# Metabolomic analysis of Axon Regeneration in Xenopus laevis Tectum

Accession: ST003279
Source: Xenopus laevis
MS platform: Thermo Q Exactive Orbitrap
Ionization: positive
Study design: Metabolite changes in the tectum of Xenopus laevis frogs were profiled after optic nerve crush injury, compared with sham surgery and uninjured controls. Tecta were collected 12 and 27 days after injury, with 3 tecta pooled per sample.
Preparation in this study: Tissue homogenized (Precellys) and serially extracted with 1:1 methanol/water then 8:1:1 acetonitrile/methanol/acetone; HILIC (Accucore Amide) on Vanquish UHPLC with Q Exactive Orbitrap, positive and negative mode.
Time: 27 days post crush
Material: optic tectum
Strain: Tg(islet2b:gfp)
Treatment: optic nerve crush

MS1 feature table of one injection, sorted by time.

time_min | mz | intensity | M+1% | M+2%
0.22 | 128.1433 | 1.6e5 | - | -
0.22 | 289.1405 | 1.5e5 | - | -
0.22 | 130.1226 | 1.5e5 | - | -
0.22 | 669.4171 | 1.5e5 | - | -
0.22 | 280.1904 | 1.5e5 | - | -
0.22 | 516.3885 | 1.5e5 | - | -
0.22 | 146.0186 | 1.5e5 | - | -
0.22 | 425.2862 | 1.5e5 | - | -
0.22 | 752.5140 | 1.5e5 | - | -
0.22 | 71.0821 | 1.5e5 | - | -
0.22 | 258.2786 | 1.5e5 | - | -
0.22 | 786.4747 | 1.4e5 | 58 | -
0.22 | 226.9510 | 1.4e5 | - | -
0.22 | 285.2898 | 1.4e5 | - | -
0.22 | 807.4040 | 1.4e5 | - | -
0.22 | 222.1696 | 1.4e5 | - | -
0.22 | 141.1020 | 1.3e5 | - | -
0.22 | 172.1329 | 1.3e5 | - | -
0.22 | 495.0894 | 1.3e5 | - | -
0.22 | 434.2657 | 1.3e5 | - | -
0.22 | 294.2788 | 1.3e5 | - | -
0.22 | 405.0524 | 1.3e5 | - | -
0.22 | 525.2869 | 1.3e5 | - | -
0.22 | 169.1332 | 1.3e5 | - | -
0.22 | 126.1277 | 1.3e5 | - | -
0.22 | 296.2426 | 1.3e5 | - | -
0.22 | 106.0653 | 1.3e5 | - | -
0.22 | 205.1907 | 1.2e5 | - | -
0.22 | 363.1407 | 1.2e5 | - | -
0.22 | 389.2500 | 1.2e5 | - | -
0.22 | 80.9484 | 1.2e5 | - | -
0.22 | 250.2009 | 1.2e5 | - | -
0.22 | 196.1442 | 1.2e5 | - | -
0.22 | 148.1137 | 1.2e5 | - | -
0.22 | 336.2736 | 1.2e5 | - | -
0.22 | 328.3200 | 1.2e5 | - | -
0.22 | 391.1927 | 1.2e5 | - | -
0.22 | 240.9665 | 1.2e5 | - | -
0.22 | 703.3781 | 1.2e5 | - | -
0.22 | 271.1511 | 1.2e5 | - | -
0.22 | 291.2155 | 1.1e5 | - | -
0.22 | 400.3049 | 1.1e5 | - | -
0.22 | 416.2843 | 1.1e5 | - | -
0.22 | 276.2683 | 1.1e5 | - | -
0.22 | 329.1718 | 1.1e5 | - | -
0.22 | 271.2740 | 1.1e5 | - | -
0.22 | 158.9638 | 1.1e5 | - | -
0.22 | 319.1146 | 1.1e5 | - | -
0.22 | 629.3133 | 1.1e5 | - | -
0.22 | 550.3493 | 1.0e5 | - | -
0.22 | 152.0816 | 1.0e5 | - | -
0.22 | 148.0965 | 1.0e5 | - | -
0.22 | 407.1667 | 1.0e5 | - | -
0.22 | 316.3206 | 1.0e5 | - | -
0.22 | 310.2732 | 1.0e5 | - | -
0.22 | 143.1178 | 1.0e5 | - | -
0.22 | 299.3055 | 9.8e4 | - | -
0.22 | 252.1436 | 9.8e4 | - | -
0.22 | 174.1849 | 9.7e4 | - | -
0.22 | 462.2968 | 9.6e4 | - | -
0.22 | 114.0663 | 9.6e4 | - | -
0.22 | 479.0946 | 9.5e4 | - | -
0.22 | 560.4142 | 9.4e4 | - | -
0.22 | 713.4431 | 9.4e4 | - | -
0.22 | 386.2374 | 9.4e4 | - | -
0.22 | 183.1621 | 9.4e4 | - | -
0.22 | 340.3930 | 9.4e4 | - | -
0.22 | 428.3359 | 9.3e4 | - | -
0.22 | 200.2369 | 9.2e4 | - | -
0.22 | 329.1928 | 9.2e4 | - | -
0.22 | 142.1589 | 9.2e4 | - | -
0.22 | 240.2682 | 9.2e4 | - | -
0.22 | 176.1431 | 9.2e4 | - | -
0.22 | 451.1928 | 8.9e4 | - | -
0.22 | 123.0917 | 8.9e4 | - | -
0.22 | 206.1019 | 8.6e4 | - | -
0.22 | 358.3306 | 8.5e4 | - | -
0.22 | 268.2110 | 8.3e4 | - | -
0.22 | 130.0862 | 8.3e4 | - | -
0.22 | 414.3357 | 8.2e4 | - | -
0.22 | 212.2369 | 8.2e4 | - | -
0.22 | 162.1275 | 8.1e4 | - | -
0.22 | 455.1949 | 8.0e4 | - | -
0.22 | 190.1070 | 7.9e4 | - | -
0.22 | 421.2342 | 7.8e4 | - | -
0.22 | 286.2732 | 7.7e4 | - | -
0.22 | 851.4298 | 7.7e4 | - | -
0.22 | 183.1757 | 7.7e4 | - | -
0.22 | 216.1955 | 7.6e4 | - | -
0.22 | 340.3568 | 7.5e4 | - | -
0.22 | 198.0869 | 7.3e4 | - | -
0.22 | 123.9714 | 7.2e4 | - | -
0.22 | 230.2473 | 7.2e4 | - | -
0.22 | 338.1408 | 7.1e4 | - | -
0.22 | 747.4037 | 7.0e4 | - | -
0.22 | 341.2652 | 7.0e4 | - | -
0.27 | 121.0162 | 2.1e5 | - | -
0.27 | 87.0921 | 1.2e5 | - | -
0.27 | 284.3410 | 8.9e4 | - | -
0.27 | 104.1025 | 8.1e4 | - | -
0.33 | 69.0454 | 6.4e5 | - | -
0.33 | 104.1090 | 5.8e5 | - | -
0.33 | 81.0452 | 4.2e5 | - | -
0.33 | 123.0791 | 4.2e5 | - | -
0.33 | 100.1124 | 3.6e5 | - | -
0.33 | 104.1087 | 2.7e5 | - | -
0.33 | 284.3386 | 2.4e5 | - | -
0.33 | 94.0655 | 2.2e5 | - | -
0.33 | 101.1076 | 1.9e5 | - | -
0.33 | 90.9770 | 1.6e5 | - | -
0.33 | 97.0763 | 1.5e5 | - | -
0.33 | 104.1353 | 1.4e5 | - | -
0.33 | 106.1114 | 1.2e5 | - | -
0.33 | 90.0917 | 1.2e5 | - | -
0.33 | 71.0735 | 1.1e5 | - | -
0.33 | 285.3272 | 1.1e5 | - | -
0.33 | 104.1101 | 1.0e5 | - | -
0.33 | 85.0765 | 7.4e4 | - | -
0.36 | 217.1042 | 5.6e5 | - | -
0.36 | 173.0781 | 1.2e5 | - | -
0.50 | 537.3385 | 7.1e5 | 24 | -
0.50 | 698.4224 | 7.1e5 | 43 | 29
0.50 | 497.2347 | 6.9e5 | 24 | -
0.50 | 685.3907 | 6.8e5 | 35 | -
0.50 | 476.3055 | 6.8e5 | 21 | -
0.50 | 277.1043 | 6.8e5 | - | -
0.50 | 437.2347 | 6.8e5 | - | -
0.50 | 449.2862 | 6.7e5 | 25 | -
0.50 | 340.3201 | 6.7e5 | 31 | -
0.50 | 331.2083 | 6.7e5 | - | -
0.50 | 270.2785 | 6.6e5 | 14 | -
0.50 | 147.1206 | 6.4e5 | 16 | -
0.50 | 119.1179 | 6.3e5 | - | -
0.50 | 87.0921 | 6.3e5 | - | -
0.50 | 483.2472 | 6.1e5 | 23 | 26
0.50 | 81.0452 | 6.0e5 | - | -
0.50 | 444.3309 | 5.9e5 | 28 | -
0.50 | 314.3045 | 5.9e5 | 23 | -
0.50 | 509.2865 | 5.7e5 | 31 | -
0.50 | 328.2322 | 5.6e5 | - | -
0.50 | 719.3518 | 5.5e5 | 34 | 47
0.50 | 123.0791 | 5.5e5 | - | -
0.50 | 242.2837 | 5.4e5 | 16 | -
0.50 | 100.1124 | 5.2e5 | - | -
0.50 | 348.3252 | 5.0e5 | 34 | -
0.50 | 708.4877 | 5.0e5 | 27 | -
0.50 | 121.0162 | 5.0e5 | - | -
0.50 | 330.3147 | 4.7e5 | 23 | -
0.50 | 581.3648 | 4.7e5 | 23 | -
0.50 | 742.4484 | 4.6e5 | 29 | 27
0.50 | 478.2918 | 4.6e5 | 30 | 27
0.50 | 368.4241 | 4.6e5 | 23 | -
0.50 | 111.0918 | 4.5e5 | - | -
0.50 | 541.2609 | 4.5e5 | 31 | -
0.50 | 141.1384 | 4.3e5 | - | -
0.50 | 366.2913 | 4.2e5 | 27 | 30
0.50 | 520.3314 | 4.0e5 | 11 | -
0.50 | 571.2995 | 4.0e5 | 40 | 39
0.50 | 254.2836 | 3.9e5 | - | -
0.50 | 127.1229 | 3.9e5 | - | -
0.50 | 472.3622 | 3.8e5 | 27 | -
0.50 | 729.4168 | 3.8e5 | 47 | -
0.50 | 615.3256 | 3.8e5 | 43 | 23
0.50 | 659.3516 | 3.7e5 | - | -
0.50 | 160.1329 | 3.7e5 | - | -
0.50 | 285.3274 | 3.7e5 | - | -
0.50 | 338.2600 | 3.7e5 | 23 | 31
0.50 | 308.2424 | 3.7e5 | - | -
0.50 | 114.1278 | 3.7e5 | - | -
0.50 | 763.3780 | 3.6e5 | 43 | 23
0.50 | 371.0914 | 3.6e5 | - | -
0.50 | 270.3148 | 3.5e5 | - | -
0.50 | 786.4747 | 3.4e5 | - | -
0.50 | 625.3907 | 3.4e5 | 39 | -
0.50 | 81.9883 | 3.4e5 | - | -
0.50 | 370.3670 | 3.3e5 | - | -
0.50 | 372.2582 | 3.3e5 | - | -
0.50 | 188.1642 | 3.3e5 | - | -
0.50 | 481.2608 | 3.3e5 | - | -
0.50 | 193.1810 | 3.3e5 | - | -
0.50 | 374.3408 | 3.2e5 | 26 | -
0.50 | 585.2869 | 3.2e5 | - | -
0.50 | 108.0810 | 3.2e5 | - | -
0.50 | 499.2209 | 3.1e5 | 25 | 44
0.50 | 94.0655 | 3.1e5 | - | -
0.50 | 302.2836 | 3.0e5 | - | -
0.50 | 387.0862 | 3.0e5 | - | -
0.50 | 122.0965 | 3.0e5 | - | -
0.50 | 255.1561 | 2.9e5 | - | -
0.50 | 465.2603 | 2.9e5 | - | -
0.50 | 752.5139 | 2.8e5 | - | -
0.50 | 280.2994 | 2.8e5 | - | -
0.50 | 312.3617 | 2.8e5 | - | -
0.50 | 434.2659 | 2.7e5 | - | -
0.50 | 91.0545 | 2.7e5 | - | -
0.50 | 773.4431 | 2.6e5 | - | -
0.50 | 525.2870 | 2.6e5 | - | -
0.50 | 669.4164 | 2.6e5 | - | -
0.50 | 102.0552 | 2.5e5 | - | -
0.50 | 71.0736 | 2.5e5 | - | -
